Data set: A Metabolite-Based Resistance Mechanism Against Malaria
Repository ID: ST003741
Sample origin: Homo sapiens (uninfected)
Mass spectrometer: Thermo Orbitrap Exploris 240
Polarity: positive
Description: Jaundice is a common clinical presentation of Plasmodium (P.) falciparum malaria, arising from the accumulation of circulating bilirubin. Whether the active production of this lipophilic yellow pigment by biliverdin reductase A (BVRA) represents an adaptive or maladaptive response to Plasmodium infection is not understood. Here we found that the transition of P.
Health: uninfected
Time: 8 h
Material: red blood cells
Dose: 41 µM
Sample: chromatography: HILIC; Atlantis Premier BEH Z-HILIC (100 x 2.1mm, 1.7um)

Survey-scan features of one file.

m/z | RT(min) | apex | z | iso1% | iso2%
375.1545 | 0.86 | 2.8e5 | 1 | 21 | -
377.1701 | 0.86 | 2.6e5 | 1 | 22 | -
408.2221 | 0.86 | 2.3e5 | - | - | -
479.2044 | 0.86 | 1.9e5 | - | - | -
299.1385 | 0.86 | 1.5e5 | - | - | -
186.1485 | 0.86 | 1.4e5 | - | - | -
540.2331 | 0.86 | 1.4e5 | - | - | -
624.1695 | 0.86 | 8.7e4 | - | - | -
471.1752 | 0.86 | 8.7e4 | - | - | -
404.2637 | 0.86 | 8.3e4 | - | - | -
401.1201 | 0.86 | 8.1e4 | - | - | -
400.2899 | 0.86 | 7.6e4 | - | - | -
599.2491 | 0.86 | 7.5e4 | - | - | -
260.1489 | 0.86 | 7.4e4 | - | - | -
296.2427 | 0.87 | 3.7e5 | - | - | -
242.1019 | 0.87 | 3.6e5 | - | - | -
331.1647 | 0.87 | 3.3e5 | 1 | 24 | -
273.1667 | 0.87 | 2.1e5 | - | - | -
364.2323 | 0.87 | 1.9e5 | - | - | -
452.3725 | 0.87 | 1.8e5 | - | - | -
352.2325 | 0.87 | 1.6e5 | - | - | -
336.1647 | 0.87 | 1.6e5 | - | - | -
295.2110 | 0.87 | 1.5e5 | - | - | -
356.2637 | 0.87 | 1.5e5 | - | - | -
228.2681 | 0.87 | 1.4e5 | - | - | -
212.1641 | 0.87 | 1.4e5 | - | - | -
621.3916 | 0.87 | 1.4e5 | - | - | -
230.1747 | 0.87 | 1.3e5 | - | - | -
240.0862 | 0.87 | 1.3e5 | - | - | -
408.2487 | 0.87 | 1.2e5 | - | - | -
440.3725 | 0.87 | 1.0e5 | - | - | -
312.2376 | 0.87 | 1.0e5 | - | - | -
395.1808 | 0.87 | 9.5e4 | - | - | -
440.2385 | 0.87 | 8.5e4 | - | - | -
346.2219 | 0.87 | 8.2e4 | - | - | -
386.2376 | 0.87 | 8.1e4 | - | - | -
450.3569 | 0.89 | 7.4e5 | 1 | 29 | -
448.3413 | 0.89 | 6.3e5 | 1 | 35 | -
317.1126 | 0.89 | 4.7e5 | - | - | -
290.1593 | 0.89 | 1.8e5 | - | - | -
342.2116 | 0.89 | 1.7e5 | - | - | -
378.2017 | 0.89 | 1.7e5 | - | - | -
318.1905 | 0.89 | 1.6e5 | - | - | -
454.3881 | 0.89 | 1.5e5 | - | - | -
421.1596 | 0.89 | 1.4e5 | - | - | -
524.2015 | 0.89 | 1.3e5 | - | - | -
216.1590 | 0.89 | 1.2e5 | - | - | -
599.3788 | 0.89 | 1.1e5 | - | - | -
647.2697 | 0.89 | 1.1e5 | - | - | -
237.1329 | 0.89 | 1.1e5 | - | - | -
467.2999 | 0.89 | 1.0e5 | - | - | -
474.3567 | 0.89 | 9.3e4 | - | - | -
228.1590 | 0.89 | 8.2e4 | - | - | -
285.1228 | 0.89 | 8.1e4 | - | - | -
631.2746 | 0.89 | 7.0e4 | - | - | -
406.2429 | 0.89 | 6.8e4 | - | - | -
371.0996 | 0.89 | 6.8e4 | - | - | -
422.3258 | 0.90 | 6.9e5 | 1 | 30 | -
412.3413 | 0.90 | 5.4e5 | 1 | 28 | -
237.1692 | 0.90 | 4.6e5 | - | - | -
393.1651 | 0.90 | 4.2e5 | 1 | 22 | -
214.2525 | 0.90 | 4.2e5 | - | - | -
358.2430 | 0.90 | 3.5e5 | - | - | -
268.1751 | 0.90 | 2.8e5 | - | - | -
300.2891 | 0.90 | 2.7e5 | - | - | -
370.2427 | 0.90 | 2.5e5 | - | - | -
210.1121 | 0.90 | 2.5e5 | - | - | -
528.2332 | 0.90 | 2.2e5 | 1 | 32 | -
244.1175 | 0.90 | 2.0e5 | - | - | -
324.2011 | 0.90 | 2.0e5 | - | - | -
355.1259 | 0.90 | 1.8e5 | - | - | -
332.2061 | 0.90 | 1.7e5 | - | - | -
312.2012 | 0.90 | 1.5e5 | - | - | -
577.3656 | 0.90 | 1.4e5 | - | - | -
446.3256 | 0.90 | 1.3e5 | - | - | -
376.2323 | 0.90 | 1.3e5 | - | - | -
494.1913 | 0.90 | 1.3e5 | - | - | -
198.1485 | 0.90 | 1.3e5 | - | - | -
555.3527 | 0.90 | 1.3e5 | - | - | -
533.3398 | 0.90 | 1.2e5 | - | - | -
511.3264 | 0.90 | 1.0e5 | - | - | -
643.4043 | 0.90 | 8.5e4 | - | - | -
286.2736 | 0.90 | 7.7e4 | - | - | -
407.1804 | 0.90 | 7.2e4 | - | - | -
226.1070 | 0.92 | 6.6e5 | - | - | -
314.2168 | 0.92 | 5.4e5 | - | - | -
193.1430 | 0.92 | 4.2e5 | - | - | -
450.3780 | 0.92 | 4.2e5 | 1 | 31 | -
270.1907 | 0.92 | 3.4e5 | - | - | -
370.2944 | 0.92 | 3.1e5 | - | - | -
633.2542 | 0.92 | 2.8e5 | - | - | -
298.1855 | 0.92 | 2.6e5 | - | - | -
274.1281 | 0.92 | 2.0e5 | - | - | -
254.1593 | 0.92 | 1.9e5 | - | - | -
494.4040 | 0.92 | 1.7e5 | - | - | -
326.2166 | 0.92 | 1.6e5 | - | - | -
650.4375 | 0.92 | 1.5e5 | - | - | -
215.1250 | 0.92 | 1.5e5 | - | - | -
116.1067 | 0.92 | 1.2e5 | - | - | -
304.1749 | 0.92 | 1.2e5 | - | - | -
154.0860 | 0.92 | 1.1e5 | - | - | -
405.1649 | 0.92 | 9.0e4 | - | - | -
304.2114 | 0.92 | 8.4e4 | - | - | -
256.2631 | 0.92 | 7.9e4 | - | - | -
348.2011 | 0.92 | 7.6e4 | - | - | -
209.1380 | 0.93 | 7.7e5 | - | - | -
198.0757 | 0.93 | 6.6e5 | - | - | -
564.3575 | 0.93 | 6.5e5 | - | - | -
244.2630 | 0.93 | 4.7e5 | - | - | -
391.1493 | 0.93 | 3.5e5 | - | - | -
287.0803 | 0.93 | 3.3e5 | - | - | -
257.0992 | 0.93 | 3.3e5 | - | - | -
328.2324 | 0.93 | 3.2e5 | - | - | -
172.2056 | 0.93 | 3.2e5 | - | - | -
223.1536 | 0.93 | 2.8e5 | - | - | -
363.1543 | 0.93 | 2.8e5 | - | - | -
608.3836 | 0.93 | 2.7e5 | - | - | -
282.1905 | 0.93 | 2.7e5 | - | - | -
226.1645 | 0.93 | 2.5e5 | - | - | -
253.1642 | 0.93 | 2.2e5 | - | - | -
267.1798 | 0.93 | 2.1e5 | - | - | -
238.1645 | 0.93 | 2.0e5 | - | - | -
302.3047 | 0.93 | 1.9e5 | - | - | -
652.4101 | 0.93 | 1.8e5 | - | - | -
214.1070 | 0.93 | 1.6e5 | - | - | -
347.1231 | 0.93 | 1.4e5 | - | - | -
317.1490 | 0.93 | 1.3e5 | - | - | -
696.4361 | 0.93 | 9.1e4 | - | - | -
212.1489 | 0.95 | 7.3e5 | - | - | -
233.0782 | 0.95 | 6.5e5 | - | - | -
246.1695 | 0.95 | 5.6e5 | - | - | -
201.1382 | 0.95 | 5.1e5 | - | - | -
305.1565 | 0.95 | 4.7e5 | - | - | -
594.3754 | 0.95 | 4.2e5 | - | - | -
190.9790 | 0.95 | 4.1e5 | - | - | -
133.0857 | 0.95 | 3.7e5 | - | - | -
157.1696 | 0.95 | 3.6e5 | - | - | -
546.3533 | 0.95 | 3.6e5 | - | - | -
316.2112 | 0.95 | 3.5e5 | - | - | -
258.0968 | 0.95 | 3.4e5 | - | - | -
288.2164 | 0.95 | 3.1e5 | - | - | -
139.1227 | 0.95 | 3.1e5 | - | - | -
122.0962 | 0.95 | 2.9e5 | - | - | -
228.2317 | 0.95 | 2.9e5 | - | - | -
794.4413 | 0.95 | 2.8e5 | - | - | -
125.1071 | 0.95 | 2.8e5 | - | - | -
192.9759 | 0.95 | 2.8e5 | - | - | -
510.3908 | 0.95 | 2.8e5 | - | - | -
170.1172 | 0.95 | 2.8e5 | - | - | -
254.1164 | 0.95 | 2.8e5 | - | - | -
552.4009 | 0.95 | 2.7e5 | - | - | -
286.2007 | 0.95 | 2.7e5 | - | - | -
89.0595 | 0.95 | 2.7e5 | - | - | -
302.1016 | 0.95 | 2.6e5 | - | - | -
327.2008 | 0.95 | 2.6e5 | - | - | -
544.3618 | 0.95 | 2.5e5 | - | - | -
177.1118 | 0.95 | 2.3e5 | - | - | -
202.1798 | 0.95 | 2.3e5 | - | - | -
222.1485 | 0.95 | 1.7e5 | - | - | -
167.1539 | 0.95 | 1.7e5 | - | - | -
137.0455 | 0.95 | 1.4e5 | - | - | -
288.2529 | 0.95 | 1.3e5 | - | - | -
130.1614 | 0.95 | 1.2e5 | - | - | -
272.1852 | 0.95 | 1.1e5 | - | - | -
496.2046 | 0.95 | 1.1e5 | - | - | -
130.0860 | 0.95 | 1.0e5 | - | - | -
244.1539 | 0.95 | 9.6e4 | - | - | -
138.0911 | 0.95 | 8.5e4 | - | - | -
757.5509 | 0.95 | 8.1e4 | - | - | -
194.1172 | 0.96 | 6.3e5 | - | - | -
182.9847 | 0.96 | 5.1e5 | - | - | -
186.9806 | 0.96 | 3.4e5 | - | - | -
185.9830 | 0.96 | 2.3e5 | - | - | -
243.2790 | 0.96 | 2.1e5 | - | - | -
181.9879 | 0.96 | 2.0e5 | - | - | -
184.1441 | 0.96 | 1.9e5 | - | - | -
118.1224 | 0.96 | 8.4e4 | - | - | -
100.1118 | 0.98 | 2.4e5 | - | - | -
97.0758 | 0.98 | 2.1e5 | - | - | -
757.2006 | 0.98 | 1.7e5 | - | - | -
841.2221 | 1.01 | 4.0e5 | - | - | -
797.0529 | 1.01 | 3.9e5 | - | - | -
797.1583 | 1.01 | 3.8e5 | - | - | -
890.5869 | 1.01 | 2.9e5 | - | - | -
890.8824 | 1.01 | 2.8e5 | - | - | -
890.8234 | 1.01 | 2.7e5 | - | - | -
797.2640 | 1.01 | 2.5e5 | - | - | -
796.9478 | 1.01 | 2.4e5 | - | - | -
757.3505 | 1.01 | 2.3e5 | - | - | -
841.1664 | 1.01 | 2.3e5 | 3 | 115 | -
841.1106 | 1.01 | 2.0e5 | 3 | 161 | -
890.9400 | 1.01 | 2.0e5 | - | - | -
757.1006 | 1.01 | 1.6e5 | - | - | -
796.8420 | 1.01 | 1.3e5 | - | - | -
757.1506 | 1.01 | 1.2e5 | - | - | -
841.6121 | 1.01 | 1.2e5 | - | - | -
841.6667 | 1.01 | 9.6e4 | - | - | -
840.9977 | 1.01 | 7.3e4 | - | - | -
841.3332 | 1.02 | 4.7e5 | - | - | -
797.1059 | 1.02 | 4.2e5 | - | - | -
841.2777 | 1.02 | 4.2e5 | - | - | -
841.3883 | 1.02 | 3.1e5 | - | - | -
797.0000 | 1.02 | 3.0e5 | - | - | -
118.0860 | 1.02 | 2.9e5 | - | - | -
757.2512 | 1.02 | 2.9e5 | - | - | -
841.5561 | 1.02 | 2.5e5 | - | - | -
890.6457 | 1.02 | 2.4e5 | - | - | -
797.3168 | 1.02 | 2.3e5 | - | - | -
890.7642 | 1.02 | 2.2e5 | - | - | -
757.4013 | 1.02 | 2.1e5 | - | - | -
890.7050 | 1.02 | 1.9e5 | - | - | -
890.5291 | 1.02 | 1.9e5 | - | - | -
757.3006 | 1.02 | 1.9e5 | - | - | -
796.8942 | 1.02 | 1.8e5 | - | - | -
797.3696 | 1.02 | 1.5e5 | 1 | 16 | 40
261.1112 | 1.02 | 1.5e5 | - | - | -
890.9991 | 1.02 | 1.4e5 | - | - | -
189.0520 | 1.02 | 1.1e5 | - | - | -
851.9709 | 1.02 | 8.6e4 | - | - | -
891.1183 | 1.02 | 7.9e4 | - | - | -
151.0962 | 1.04 | 4.6e5 | - | - | -
173.0781 | 1.04 | 3.5e5 | - | - | -
168.1227 | 1.04 | 1.5e5 | - | - | -
74.0599 | 1.04 | 1.0e5 | - | - | -
243.1824 | 1.04 | 8.4e4 | - | - | -
182.0808 | 1.06 | 5.8e5 | 1 | 10 | -
150.0547 | 1.06 | 3.4e5 | - | - | -
284.1870 | 1.06 | 2.5e5 | 1 | 13 | -
90.0911 | 1.06 | 1.1e5 | - | - | -
388.3163 | 1.09 | 7.3e4 | - | - | -
196.1540 | 1.10 | 1.5e5 | - | - | -
113.1071 | 1.18 | 2.7e5 | - | - | -
139.1227 | 1.20 | 1.8e5 | - | - | -
123.0550 | 1.21 | 3.3e5 | - | - | -
88.0755 | 1.21 | 3.0e5 | - | - | -
60.0442 | 1.24 | 3.2e5 | - | - | -
375.3211 | 1.24 | 2.7e5 | - | - | -
115.1227 | 1.26 | 1.8e5 | - | - | -
60.0443 | 1.29 | 3.7e5 | - | - | -
343.3313 | 1.30 | 9.0e4 | - | - | -
310.2219 | 1.34 | 9.8e4 | - | - | -
708.5101 | 1.35 | 3.5e5 | 1 | 54 | 14
228.2682 | 1.35 | 9.7e4 | - | - | -
432.2796 | 1.37 | 1.3e5 | - | - | -
146.9801 | 1.37 | 1.2e5 | - | - | -
476.3057 | 1.37 | 1.1e5 | 1 | 26 | -
344.2272 | 1.38 | 3.3e5 | 1 | 15 | -
144.9819 | 1.38 | 2.6e5 | - | - | -
388.2535 | 1.38 | 2.0e5 | 1 | 19 | 17
393.1650 | 1.38 | 1.9e5 | - | - | -
198.0757 | 1.38 | 1.6e5 | - | - | -
253.2634 | 1.38 | 1.1e5 | 1 | 21 | -
364.3415 | 1.38 | 1.0e5 | 1 | 27 | -
352.2324 | 1.38 | 7.7e4 | - | - | -
300.2011 | 1.40 | 7.4e5 | 1 | 14 | -
398.3257 | 1.40 | 4.7e5 | - | - | -
386.3258 | 1.40 | 4.7e5 | - | - | -
414.3571 | 1.40 | 4.6e5 | 1 | 25 | -
167.1540 | 1.40 | 3.3e5 | 1 | 8 | -
170.1172 | 1.40 | 3.3e5 | 1 | 12 | -
318.2997 | 1.40 | 3.2e5 | 1 | 23 | -
212.0914 | 1.40 | 3.0e5 | - | - | -
315.1334 | 1.40 | 2.4e5 | - | - | -
283.1746 | 1.40 | 2.2e5 | 1 | 13 | -
654.1313 | 1.40 | 2.1e5 | 1 | 47 | 37
287.0803 | 1.40 | 2.0e5 | 1 | 10 | -
188.1278 | 1.40 | 1.8e5 | - | - | -
347.1595 | 1.40 | 1.7e5 | - | - | -
328.2323 | 1.40 | 1.6e5 | - | - | -
422.3257 | 1.40 | 1.4e5 | - | - | -
412.3413 | 1.40 | 1.4e5 | - | - | -
450.3569 | 1.40 | 1.0e5 | - | - | -
448.3414 | 1.40 | 1.0e5 | - | - | -
344.2789 | 1.40 | 9.0e4 | - | - | -
360.3619 | 1.40 | 9.0e4 | - | - | -
436.2533 | 1.40 | 8.3e4 | - | - | -
210.1097 | 1.40 | 8.2e4 | - | - | -
296.2062 | 1.40 | 7.9e4 | - | - | -
181.1696 | 1.40 | 7.1e4 | - | - | -
214.2526 | 1.40 | 6.9e4 | - | - | -
131.1621 | 1.41 | 5.7e5 | - | - | -
277.1042 | 1.41 | 1.7e5 | - | - | -
619.1624 | 1.41 | 1.3e5 | 1 | 47 | -
261.1304 | 1.41 | 1.2e5 | - | - | -
182.1899 | 1.43 | 1.1e5 | - | - | -
212.1489 | 1.44 | 2.9e5 | - | - | -
284.1870 | 1.44 | 2.8e5 | - | - | -
217.1042 | 1.44 | 2.7e5 | - | - | -
233.0782 | 1.44 | 2.1e5 | - | - | -
89.0595 | 1.44 | 1.1e5 | - | - | -
133.0857 | 1.44 | 7.6e4 | - | - | -
283.1905 | 1.44 | 6.9e4 | - | - | -
408.3677 | 1.46 | 1.1e5 | 1 | 30 | -
496.4198 | 1.46 | 9.2e4 | - | - | -
68.5757 | 1.47 | 4.7e5 | - | - | -
391.1492 | 1.47 | 1.4e5 | - | - | -
690.1082 | 1.47 | 1.2e5 | 1 | 43 | -
452.3937 | 1.47 | 1.1e5 | 1 | 27 | -
697.2102 | 1.49 | 1.6e5 | 1 | 53 | 38
288.2164 | 1.49 | 1.1e5 | - | - | -
186.2213 | 1.52 | 4.7e5 | - | - | -
661.2331 | 1.52 | 2.9e5 | 1 | 39 | -
68.2426 | 1.52 | 1.2e5 | - | - | -
341.2428 | 1.52 | 1.2e5 | 1 | 27 | -
698.0897 | 1.52 | 1.1e5 | - | - | -
705.2424 | 1.52 | 8.0e4 | - | - | -
700.1365 | 1.54 | 7.4e5 | 1 | 40 | 11
286.2007 | 1.54 | 3.5e5 | - | - | -
669.1783 | 1.54 | 2.7e5 | 1 | 32 | 29
363.1180 | 1.54 | 1.9e5 | - | - | -
407.1442 | 1.54 | 1.3e5 | - | - | -
68.6873 | 1.54 | 1.3e5 | - | - | -
154.0451 | 1.54 | 1.1e5 | - | - | -
661.1736 | 1.54 | 9.9e4 | - | - | -
803.2961 | 1.54 | 9.3e4 | 1 | 54 | -
692.1939 | 1.55 | 7.1e5 | 1 | 32 | -
61.0105 | 1.55 | 5.9e5 | - | - | -
466.3283 | 1.55 | 5.8e5 | - | - | -
510.3543 | 1.55 | 5.6e5 | 1 | 20 | -
63.9976 | 1.55 | 5.4e5 | - | - | -
202.1798 | 1.55 | 5.3e5 | - | - | -
520.3388 | 1.55 | 4.2e5 | 1 | 33 | -
480.3439 | 1.55 | 4.1e5 | 1 | 18 | -
298.0963 | 1.55 | 4.1e5 | - | - | -
173.0781 | 1.55 | 3.5e5 | - | - | -
77.1326 | 1.55 | 3.3e5 | - | - | -
482.3594 | 1.55 | 3.3e5 | - | - | -
139.1227 | 1.55 | 3.1e5 | - | - | -
331.1284 | 1.55 | 2.8e5 | - | - | -
379.1495 | 1.55 | 2.2e5 | - | - | -
189.0520 | 1.55 | 2.2e5 | - | - | -
168.1227 | 1.55 | 2.1e5 | - | - | -
219.1740 | 1.55 | 1.9e5 | - | - | -
697.1902 | 1.55 | 1.9e5 | - | - | -
120.0475 | 1.55 | 1.8e5 | - | - | -
675.2118 | 1.55 | 1.4e5 | - | - | -
316.2113 | 1.55 | 1.4e5 | - | - | -
227.1750 | 1.55 | 1.4e5 | - | - | -
182.0808 | 1.55 | 1.3e5 | - | - | -
215.1247 | 1.55 | 1.3e5 | - | - | -
576.2547 | 1.55 | 1.2e5 | - | - | -
89.0595 | 1.55 | 1.0e5 | - | - | -
633.2543 | 1.55 | 9.7e4 | - | - | -
77.2441 | 1.55 | 9.5e4 | - | - | -
62.0183 | 1.55 | 9.5e4 | - | - | -
363.1544 | 1.55 | 9.4e4 | - | - | -
170.0809 | 1.55 | 9.3e4 | - | - | -
508.3752 | 1.55 | 9.3e4 | - | - | -
173.1070 | 1.55 | 8.2e4 | - | - | -
272.1852 | 1.55 | 8.1e4 | - | - | -
187.1260 | 1.55 | 7.8e4 | - | - | -
655.2066 | 1.55 | 7.6e4 | 1 | 49 | -
97.0393 | 1.57 | 4.2e5 | - | - | -
487.3515 | 1.57 | 4.0e5 | 1 | 29 | -
482.3230 | 1.57 | 2.8e5 | - | - | -
136.1118 | 1.57 | 1.3e5 | - | - | -
452.3125 | 1.57 | 1.2e5 | - | - | -
720.2338 | 1.57 | 1.2e5 | 1 | 50 | -
122.0962 | 1.57 | 1.1e5 | - | - | -
660.2127 | 1.57 | 1.0e5 | 1 | 27 | -
468.3440 | 1.57 | 1.0e5 | - | - | -
166.0859 | 1.57 | 8.4e4 | - | - | -
125.1071 | 1.57 | 8.0e4 | - | - | -
528.3921 | 1.57 | 7.7e4 | - | - | -
128.1431 | 1.58 | 1.6e5 | - | - | -
706.2184 | 1.58 | 1.6e5 | 1 | 49 | -
184.1692 | 1.60 | 2.8e5 | - | - | -
194.1171 | 1.60 | 1.8e5 | - | - | -
61.0476 | 1.60 | 1.7e5 | - | - | -
674.1339 | 1.61 | 1.0e5 | - | - | -
319.1218 | 1.61 | 7.8e4 | - | - | -
146.1536 | 1.63 | 2.4e5 | - | - | -
139.0499 | 1.64 | 7.2e5 | 1 | 7 | -
651.1442 | 1.64 | 2.4e5 | 1 | 49 | 38
121.0394 | 1.66 | 9.4e4 | - | - | -
184.9852 | 1.67 | 2.7e5 | - | - | -
102.1275 | 1.69 | 2.6e5 | - | - | -
188.1641 | 1.69 | 7.6e4 | - | - | -
194.1171 | 1.72 | 1.9e5 | - | - | -
102.1275 | 1.75 | 3.5e5 | 1 | 7 | -
616.2085 | 1.75 | 1.5e5 | - | - | -
88.1118 | 1.78 | 7.5e4 | - | - | -
118.1224 | 1.81 | 1.0e5 | - | - | -
616.1633 | 1.84 | 3.0e5 | - | - | -
783.2334 | 1.84 | 2.6e5 | 1 | 58 | 15
184.0964 | 1.86 | 1.5e5 | - | - | -
212.0721 | 1.86 | 1.2e5 | - | - | -
616.2082 | 1.89 | 1.4e5 | - | - | -
177.0770 | 1.90 | 7.8e4 | - | - | -
314.1804 | 1.94 | 1.0e5 | - | - | -
194.1172 | 1.95 | 2.1e5 | - | - | -
258.1695 | 1.98 | 2.5e5 | 1 | 13 | -
266.1382 | 1.98 | 1.0e5 | - | - | -
230.0953 | 1.98 | 8.1e4 | - | - | -
160.1077 | 2.03 | 8.9e4 | - | - | -
397.1533 | 2.04 | 8.1e4 | - | - | -
244.1539 | 2.06 | 2.0e5 | 1 | 15 | -
97.0758 | 2.06 | 1.6e5 | - | - | -
116.1067 | 2.08 | 7.4e4 | - | - | -
302.1956 | 2.09 | 7.3e5 | 1 | 16 | -
